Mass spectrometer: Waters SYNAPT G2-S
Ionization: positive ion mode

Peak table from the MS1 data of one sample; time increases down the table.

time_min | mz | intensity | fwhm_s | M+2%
0.24 | 168.926 | 3.4e2 | 31 | -
0.30 | 248.904 | 3.2e2 | 12 | -
0.30 | 399.801 | 1.8e2 | 23 | -
0.43 | 197.915 | 2.9e2 | 23 | -
0.43 | 368.836 | 1.9e2 | 23 | -
0.71 | 116.071 | 5.5e2 | 28 | -
0.77 | 219.027 | 1.0e3 | 20 | -
0.77 | 280.094 | 5.8e2 | 40 | -
0.84 | 218.073 | 1.5e3 | 13 | -
0.84 | 130.050 | 7.4e2 | 13 | -
0.84 | 267.134 | 7.1e2 | 21 | -
0.84 | 149.024 | 3.6e2 | 69 | -
0.84 | 154.046 | 3.2e2 | 20 | -
0.90 | 198.863 | 9.4e2 | 16 | -
0.90 | 148.933 | 7.4e2 | 28 | -
0.90 | 187.127 | 6.6e2 | 40 | -
0.98 | 205.988 | 8.8e2 | 15 | -
0.98 | 177.993 | 7.0e2 | 20 | -
0.98 | 115.956 | 6.0e2 | 23 | -
0.98 | 132.102 | 5.3e2 | 23 | -
0.98 | 351.894 | 5.3e2 | 20 | -
0.98 | 133.966 | 5.1e2 | 23 | -
0.98 | 241.001 | 5.0e2 | 28 | -
0.98 | 143.950 | 4.8e2 | 28 | -
0.98 | 216.955 | 3.9e2 | 25 | -
0.98 | 174.014 | 3.8e2 | 20 | -
0.98 | 127.040 | 3.2e2 | 28 | -
0.98 | 205.003 | 2.1e2 | 44 | -
0.98 | 161.095 | 2.1e2 | 56 | -
1.04 | 114.092 | 1.6e3 | 15 | -
1.04 | 159.092 | 1.6e3 | 16 | -
1.04 | 157.084 | 1.5e3 | 16 | -
1.04 | 143.074 | 1.4e3 | 16 | -
1.04 | 294.153 | 1.4e3 | 16 | -
1.04 | 190.046 | 1.3e3 | 25 | -
1.04 | 279.093 | 1.2e3 | 28 | -
1.04 | 142.066 | 1.2e3 | 12 | -
1.04 | 110.975 | 9.8e2 | 28 | -
1.04 | 130.066 | 9.3e2 | 12 | -
1.04 | 117.057 | 8.6e2 | 20 | -
1.04 | 195.033 | 7.7e2 | 25 | -
1.04 | 173.013 | 7.5e2 | 20 | -
1.04 | 275.993 | 7.5e2 | 20 | -
1.04 | 157.966 | 7.5e2 | 23 | -
1.04 | 167.975 | 6.7e2 | 20 | -
1.04 | 115.054 | 6.2e2 | 32 | -
1.04 | 180.101 | 6.0e2 | 16 | -
1.04 | 187.125 | 4.7e2 | 28 | -
1.04 | 312.954 | 4.5e2 | 25 | -
1.04 | 169.966 | 4.3e2 | 23 | -
1.04 | 199.182 | 4.0e2 | 28 | -
1.04 | 119.018 | 3.8e2 | 15 | -
1.04 | 164.921 | 2.3e2 | 36 | -
1.04 | 255.964 | 2.2e2 | 20 | -
1.04 | 140.985 | 1.9e2 | 35 | -
1.04 | 264.935 | 1.7e2 | 36 | -
1.10 | 133.928 | 1.4e3 | 25 | -
1.10 | 154.967 | 1.4e3 | 23 | -
1.10 | 185.961 | 1.3e3 | 23 | -
1.10 | 113.940 | 1.3e3 | 20 | -
1.10 | 197.961 | 1.2e3 | 15 | -
1.10 | 158.997 | 1.0e3 | 20 | -
1.10 | 173.961 | 9.4e2 | 20 | -
1.10 | 171.149 | 8.4e2 | 45 | -
1.10 | 174.990 | 6.4e2 | 28 | -
1.10 | 126.948 | 6.4e2 | 20 | -
1.10 | 139.956 | 6.2e2 | 25 | -
1.10 | 219.019 | 6.1e2 | 15 | -
1.10 | 254.995 | 5.4e2 | 20 | -
1.10 | 144.982 | 4.3e2 | 33 | -
1.10 | 143.039 | 4.2e2 | 25 | -
1.10 | 127.956 | 3.3e2 | 25 | -
1.10 | 282.222 | 3.0e2 | 48 | -
1.18 | 185.884 | 7.8e2 | 16 | -
1.18 | 203.895 | 3.9e2 | 33 | -
1.18 | 144.958 | 2.7e2 | 25 | -
1.18 | 293.855 | 2.5e2 | 49 | -
1.23 | 128.986 | 1.6e3 | 36 | -
1.23 | 100.932 | 8.5e2 | 56 | -
1.23 | 174.993 | 8.4e2 | 23 | -
1.23 | 156.024 | 7.9e2 | 36 | -
1.23 | 208.956 | 7.1e2 | 40 | -
1.23 | 139.008 | 6.4e2 | 21 | -
1.23 | 112.968 | 5.8e2 | 40 | -
1.23 | 253.992 | 4.8e2 | 25 | -
1.23 | 112.988 | 3.6e2 | 25 | -
1.23 | 185.892 | 2.7e2 | 40 | -
1.23 | 227.975 | 2.3e2 | 28 | -
1.23 | 193.945 | 2.2e2 | 35 | -
1.31 | 130.979 | 1.3e3 | 36 | -
1.31 | 270.021 | 7.2e2 | 33 | -
1.31 | 305.952 | 6.2e2 | 40 | -
1.31 | 114.963 | 5.4e2 | 36 | -
1.31 | 118.943 | 5.1e2 | 25 | -
1.31 | 100.991 | 4.8e2 | 33 | -
1.31 | 168.925 | 4.7e2 | 52 | -
1.31 | 239.939 | 4.4e2 | 28 | -
1.31 | 140.962 | 3.9e2 | 33 | -
1.31 | 207.968 | 3.8e2 | 36 | -
1.31 | 145.018 | 2.8e2 | 25 | -
1.31 | 297.835 | 2.3e2 | 25 | -
1.31 | 107.960 | 2.1e2 | 56 | -
1.31 | 202.896 | 2.0e2 | 44 | -
1.31 | 110.009 | 2.0e2 | 64 | -
1.31 | 100.968 | 1.6e2 | 28 | -
1.31 | 117.023 | 1.5e2 | 28 | -
1.31 | 235.171 | 1.3e2 | 36 | -
1.37 | 218.867 | 7.0e2 | 56 | -
1.37 | 138.964 | 6.2e2 | 41 | -
1.37 | 142.960 | 5.7e2 | 20 | -
1.37 | 189.946 | 5.7e2 | 20 | -
1.37 | 127.980 | 5.4e2 | 56 | -
1.37 | 193.931 | 5.3e2 | 56 | -
1.37 | 301.077 | 4.8e2 | 33 | -
1.37 | 211.943 | 4.0e2 | 32 | -
1.37 | 174.009 | 3.7e2 | 44 | -
1.37 | 115.987 | 2.9e2 | 36 | -
1.37 | 226.896 | 2.2e2 | 28 | -
1.37 | 105.963 | 1.9e2 | 48 | -
1.45 | 229.900 | 1.6e3 | 40 | -
1.45 | 156.009 | 9.9e2 | 36 | -
1.45 | 173.931 | 9.4e2 | 49 | -
1.45 | 111.969 | 8.8e2 | 72 | -
1.45 | 156.975 | 8.3e2 | 40 | -
1.45 | 116.974 | 7.7e2 | 64 | -
1.45 | 209.941 | 3.8e2 | 28 | -
1.45 | 252.012 | 3.8e2 | 31 | -
1.45 | 231.897 | 3.7e2 | 24 | -
1.45 | 228.890 | 3.5e2 | 20 | -
1.45 | 142.980 | 2.2e2 | 44 | -
1.45 | 396.792 | 2.1e2 | 40 | -
1.45 | 412.762 | 2.0e2 | 24 | -
1.45 | 251.993 | 2.0e2 | 28 | -
1.45 | 143.981 | 1.8e2 | 52 | -
1.45 | 278.834 | 1.6e2 | 25 | -
1.51 | 357.843 | 4.5e2 | 40 | -
1.51 | 250.990 | 3.8e2 | 59 | -
1.51 | 263.904 | 3.6e2 | 104 | -
1.51 | 230.900 | 3.4e2 | 31 | -
1.51 | 375.852 | 2.8e2 | 40 | -
1.51 | 161.078 | 2.6e2 | 20 | -
1.51 | 246.861 | 2.2e2 | 33 | -
1.51 | 227.904 | 2.2e2 | 20 | -
1.51 | 247.889 | 2.1e2 | 35 | -
1.51 | 220.935 | 2.0e2 | 52 | -
1.51 | 335.863 | 2.0e2 | 28 | -
1.51 | 254.137 | 1.6e2 | 28 | -
1.56 | 150.915 | 1.1e3 | 68 | -
1.56 | 219.936 | 7.7e2 | 43 | -
1.56 | 160.965 | 6.8e2 | 44 | -
1.56 | 139.963 | 6.6e2 | 59 | -
1.56 | 193.936 | 5.8e2 | 68 | -
1.56 | 192.939 | 5.6e2 | 48 | -
1.56 | 237.959 | 5.4e2 | 44 | -
1.56 | 328.967 | 3.8e2 | 48 | -
1.56 | 278.985 | 3.5e2 | 36 | -
1.56 | 307.864 | 3.4e2 | 20 | -
1.56 | 313.882 | 2.9e2 | 41 | -
1.56 | 134.943 | 2.9e2 | 97 | -
1.56 | 228.893 | 2.5e2 | 33 | -
1.56 | 237.935 | 2.2e2 | 23 | -
1.56 | 201.865 | 1.9e2 | 33 | -
1.56 | 211.892 | 1.6e2 | 28 | -
1.56 | 149.953 | 1.3e2 | 28 | -
1.64 | 182.059 | 6.7e2 | 72 | -
1.64 | 279.865 | 6.2e2 | 36 | -
1.64 | 251.908 | 4.7e2 | 44 | -
1.64 | 156.962 | 4.0e2 | 76 | -
1.64 | 262.856 | 3.7e2 | 48 | -
1.64 | 213.888 | 3.4e2 | 89 | -
1.64 | 216.942 | 3.3e2 | 64 | -
1.64 | 273.889 | 2.7e2 | 33 | -
1.64 | 335.858 | 2.5e2 | 33 | -
1.64 | 389.810 | 2.0e2 | 44 | -
1.64 | 159.970 | 2.0e2 | 69 | -
1.70 | 178.911 | 4.5e2 | 31 | -
1.70 | 153.008 | 3.4e2 | 31 | -
1.70 | 263.903 | 3.4e2 | 33 | -
1.70 | 243.883 | 2.7e2 | 44 | -
1.70 | 291.856 | 2.2e2 | 35 | -
1.78 | 223.095 | 1.6e3 | 20 | -
1.78 | 307.860 | 7.3e2 | 52 | -
1.78 | 367.828 | 4.1e2 | 24 | -
1.78 | 251.899 | 4.0e2 | 36 | -
1.78 | 178.909 | 3.9e2 | 48 | -
1.78 | 136.931 | 3.8e2 | 161 | -
1.78 | 185.985 | 3.3e2 | 68 | -
1.78 | 219.898 | 2.7e2 | 33 | -
1.78 | 348.886 | 2.4e2 | 69 | -
1.78 | 109.969 | 2.2e2 | 61 | -
1.78 | 243.900 | 2.0e2 | 43 | -
1.78 | 274.862 | 1.9e2 | 33 | -
1.84 | 194.119 | 1.2e3 | 33 | -
1.84 | 385.840 | 4.2e2 | 64 | -
1.84 | 172.862 | 2.2e2 | 43 | -
1.91 | 150.915 | 6.8e2 | 72 | -
1.91 | 114.967 | 5.4e2 | 20 | -
1.91 | 267.135 | 2.5e2 | 20 | -
1.97 | 143.038 | 5.7e2 | 12 | -
1.97 | 169.019 | 4.9e2 | 20 | -
1.97 | 131.974 | 2.0e2 | 56 | -
1.97 | 329.848 | 1.7e2 | 31 | -
2.03 | 201.073 | 1.0e3 | 15 | -
2.03 | 195.114 | 4.6e2 | 25 | -
2.03 | 288.862 | 2.5e2 | 51 | -
2.03 | 159.958 | 2.0e2 | 40 | -
2.11 | 371.226 | 1.6e3 | 13 | -
2.11 | 132.081 | 9.8e2 | 12 | -
2.11 | 133.086 | 6.7e2 | 20 | -
2.11 | 187.095 | 6.3e2 | 33 | -
2.11 | 117.058 | 4.7e2 | 20 | -
2.11 | 130.065 | 4.7e2 | 20 | -
2.11 | 269.920 | 3.6e2 | 84 | -
2.17 | 116.071 | 1.0e3 | 16 | -
2.17 | 239.090 | 6.4e2 | 20 | -
2.17 | 183.099 | 4.2e2 | 28 | -
2.17 | 319.172 | 4.0e2 | 21 | -
2.17 | 103.955 | 3.5e2 | 33 | -
2.17 | 359.130 | 3.4e2 | 20 | -
2.25 | 459.279 | 1.3e3 | 32 | -
2.25 | 275.145 | 1.1e3 | 23 | -
2.25 | 171.100 | 9.9e2 | 16 | -
2.25 | 267.121 | 9.2e2 | 36 | -
2.25 | 213.073 | 8.8e2 | 16 | -
2.25 | 415.253 | 8.4e2 | 28 | -
2.25 | 289.160 | 4.8e2 | 28 | -
2.25 | 363.197 | 3.9e2 | 23 | -
2.25 | 179.989 | 2.9e2 | 23 | -
2.25 | 140.990 | 2.8e2 | 107 | -
2.25 | 432.278 | 2.6e2 | 28 | -
2.25 | 105.070 | 2.3e2 | 36 | -
2.25 | 210.113 | 2.1e2 | 48 | -
2.30 | 333.189 | 8.2e2 | 16 | -
2.30 | 253.105 | 4.2e2 | 36 | -
2.30 | 237.935 | 3.7e2 | 53 | -
2.30 | 140.995 | 3.3e2 | 107 | -
2.30 | 273.890 | 2.1e2 | 40 | -
2.30 | 228.884 | 2.0e2 | 20 | -
2.30 | 158.097 | 2.0e2 | 40 | -
2.30 | 241.015 | 1.7e2 | 36 | -
2.38 | 377.212 | 9.1e2 | 16 | -
2.38 | 211.144 | 7.9e2 | 15 | -
2.38 | 296.154 | 5.4e2 | 16 | -
2.38 | 653.660 | 4.0e2 | 28 | -
2.38 | 297.167 | 3.7e2 | 28 | -
2.38 | 227.130 | 3.5e2 | 23 | -
2.38 | 250.953 | 3.4e2 | 92 | -
2.38 | 211.096 | 3.2e2 | 28 | -
2.38 | 259.116 | 3.0e2 | 28 | -
2.38 | 367.825 | 2.1e2 | 25 | -
2.38 | 243.883 | 2.0e2 | 20 | -
2.38 | 126.960 | 1.3e2 | 36 | -
2.44 | 270.909 | 8.3e2 | 43 | -
2.44 | 260.186 | 7.1e2 | 20 | -
2.44 | 222.959 | 4.8e2 | 32 | -
2.44 | 259.151 | 3.2e2 | 40 | -
2.44 | 295.149 | 3.2e2 | 28 | -
2.44 | 161.096 | 2.9e2 | 53 | -
2.50 | 251.126 | 1.2e3 | 25 | -
2.50 | 209.943 | 4.5e2 | 28 | -
2.50 | 283.116 | 3.6e2 | 44 | -
2.58 | 285.131 | 1.6e3 | 32 | -
2.58 | 123.081 | 1.3e3 | 16 | -
2.58 | 231.060 | 1.1e3 | 20 | -
2.58 | 184.885 | 1.0e3 | 180 | -
2.58 | 335.995 | 5.7e2 | 33 | -
2.58 | 116.972 | 4.3e2 | 31 | -
2.58 | 227.127 | 3.7e2 | 21 | -
2.58 | 266.919 | 3.0e2 | 33 | -
2.58 | 140.961 | 2.6e2 | 64 | -
2.58 | 780.987 | 2.5e2 | 36 | -
2.58 | 196.020 | 2.1e2 | 36 | -
2.58 | 207.985 | 2.0e2 | 53 | -
2.63 | 269.906 | 4.8e2 | 35 | -
2.63 | 197.911 | 4.8e2 | 36 | -
2.63 | 287.919 | 4.0e2 | 51 | -
2.63 | 314.996 | 4.0e2 | 16 | -
2.63 | 185.929 | 2.2e2 | 23 | -
2.63 | 145.929 | 2.1e2 | 36 | -
2.71 | 818.609 | 7.4e2 | 25 | -
2.71 | 271.115 | 5.1e2 | 44 | -
2.71 | 210.110 | 4.6e2 | 31 | -
2.71 | 207.100 | 4.4e2 | 68 | -
2.71 | 385.838 | 2.6e2 | 104 | -
2.71 | 231.122 | 2.2e2 | 25 | -
2.71 | 309.168 | 1.9e2 | 40 | -
2.71 | 105.954 | 1.7e2 | 31 | -
2.71 | 408.853 | 1.4e2 | 51 | -
2.71 | 176.935 | 1.2e2 | 28 | -
2.77 | 784.196 | 1.6e3 | 33 | -
2.77 | 784.392 | 1.4e3 | 25 | -
2.77 | 211.143 | 1.0e3 | 25 | -
2.77 | 653.994 | 9.1e2 | 35 | -
2.77 | 784.597 | 9.0e2 | 28 | -
2.77 | 272.033 | 6.9e2 | 13 | -
2.77 | 288.863 | 3.3e2 | 28 | -
2.77 | 255.879 | 3.0e2 | 132 | -
2.77 | 221.079 | 2.8e2 | 41 | -
2.77 | 182.963 | 2.7e2 | 44 | -
2.77 | 124.086 | 2.6e2 | 84 | -
2.77 | 139.007 | 2.5e2 | 59 | -
2.77 | 367.828 | 2.3e2 | 53 | -
2.77 | 246.861 | 2.1e2 | 51 | -
2.77 | 375.854 | 2.0e2 | 40 | -
2.77 | 310.935 | 1.9e2 | 20 | -
2.85 | 242.891 | 4.7e2 | 63 | -
2.85 | 412.206 | 3.9e2 | 36 | -
2.85 | 158.118 | 2.5e2 | 64 | -
2.85 | 158.003 | 2.2e2 | 25 | -
2.85 | 189.947 | 1.9e2 | 31 | -
2.85 | 124.976 | 1.6e2 | 28 | -
2.91 | 209.940 | 6.4e2 | 76 | -
2.91 | 255.122 | 4.6e2 | 20 | -
2.91 | 256.189 | 4.3e2 | 20 | -
2.91 | 331.885 | 3.4e2 | 56 | -
2.91 | 271.151 | 2.9e2 | 15 | -
2.91 | 128.972 | 2.5e2 | 72 | -
2.91 | 435.254 | 2.3e2 | 40 | -
2.91 | 311.835 | 2.2e2 | 64 | -
2.91 | 104.955 | 1.9e2 | 76 | -
2.96 | 303.177 | 4.5e2 | 40 | -
2.96 | 295.153 | 3.8e2 | 68 | -
2.96 | 209.115 | 3.2e2 | 43 | -
2.96 | 119.088 | 2.7e2 | 51 | -
2.96 | 329.847 | 2.7e2 | 76 | -
2.96 | 265.141 | 2.6e2 | 40 | -
2.96 | 149.953 | 1.8e2 | 33 | -
2.96 | 263.123 | 1.6e2 | 23 | -
3.04 | 273.167 | 1.6e3 | 28 | -
3.04 | 288.922 | 4.2e2 | 81 | -
3.04 | 230.891 | 3.4e2 | 132 | -
3.04 | 210.930 | 2.9e2 | 63 | -
3.04 | 296.904 | 2.6e2 | 48 | -
3.04 | 195.121 | 2.4e2 | 112 | -
3.04 | 162.938 | 2.2e2 | 53 | -
3.10 | 755.372 | 9.1e2 | 31 | -
3.10 | 201.112 | 8.1e2 | 33 | -
3.10 | 124.956 | 6.4e2 | 16 | -
3.10 | 185.926 | 3.4e2 | 51 | -
3.10 | 307.153 | 3.0e2 | 84 | -
3.10 | 273.890 | 2.2e2 | 53 | -
3.18 | 125.986 | 8.1e2 | 100 | -
3.18 | 257.071 | 3.4e2 | 25 | -
3.18 | 168.925 | 2.3e2 | 44 | -
3.18 | 348.886 | 2.3e2 | 21 | -
3.18 | 219.898 | 2.2e2 | 40 | -
3.18 | 459.237 | 2.0e2 | 53 | -
3.18 | 307.147 | 1.4e2 | 31 | -
3.24 | 269.911 | 1.5e3 | 171 | -
3.24 | 194.117 | 1.2e3 | 153 | -
3.24 | 213.923 | 6.5e2 | 96 | -
3.24 | 214.918 | 5.2e2 | 87 | -
3.24 | 120.081 | 3.4e2 | 31 | -
3.24 | 125.061 | 3.2e2 | 56 | -
3.24 | 347.201 | 2.8e2 | 28 | -
3.24 | 166.085 | 2.0e2 | 21 | -
3.24 | 182.933 | 1.9e2 | 100 | -
3.24 | 135.045 | 1.5e2 | 107 | -
3.24 | 118.066 | 1.3e2 | 28 | -
3.32 | 181.933 | 1.7e3 | 224 | -
3.32 | 755.116 | 6.7e2 | 23 | -
3.32 | 116.975 | 5.1e2 | 48 | -
3.32 | 222.963 | 4.4e2 | 31 | -
3.32 | 192.937 | 4.1e2 | 44 | -
3.32 | 173.930 | 3.9e2 | 61 | -
3.32 | 177.904 | 3.0e2 | 28 | -
3.32 | 185.886 | 2.9e2 | 53 | -
3.32 | 125.972 | 2.6e2 | 76 | -
3.32 | 215.977 | 2.4e2 | 48 | -
3.32 | 158.003 | 1.7e2 | 20 | -
3.37 | 780.797 | 4.4e2 | 15 | -
3.37 | 381.223 | 3.8e2 | 36 | -
3.37 | 189.090 | 3.6e2 | 15 | -
3.37 | 149.024 | 2.6e2 | 68 | -
3.37 | 458.903 | 2.4e2 | 76 | -
3.37 | 159.119 | 1.3e2 | 36 | -
3.43 | 145.931 | 3.2e2 | 56 | -
3.43 | 310.935 | 2.3e2 | 31 | -
3.43 | 158.191 | 2.2e2 | 33 | -
3.43 | 292.859 | 2.1e2 | 69 | -
3.43 | 169.915 | 1.9e2 | 31 | -
3.43 | 174.939 | 1.7e2 | 79 | -
3.43 | 221.075 | 1.5e2 | 53 | -
3.51 | 227.884 | 8.1e2 | 247 | -
3.51 | 130.065 | 7.0e2 | 16 | -
3.51 | 159.961 | 4.0e2 | 40 | -
3.51 | 309.167 | 3.3e2 | 84 | -
3.51 | 192.921 | 2.8e2 | 72 | -
3.51 | 185.882 | 2.6e2 | 43 | -
3.57 | 229.141 | 1.7e3 | 48 | -
3.57 | 220.112 | 5.0e2 | 173 | -
3.57 | 285.883 | 3.6e2 | 53 | -
3.57 | 174.055 | 3.5e2 | 40 | -
3.57 | 188.071 | 2.9e2 | 28 | -
3.57 | 240.895 | 2.1e2 | 64 | -
3.57 | 141.073 | 2.0e2 | 36 | -
3.57 | 407.821 | 1.4e2 | 48 | -
3.65 | 246.894 | 8.0e2 | 44 | -
3.65 | 197.910 | 5.8e2 | 56 | -
3.65 | 155.052 | 4.2e2 | 16 | -
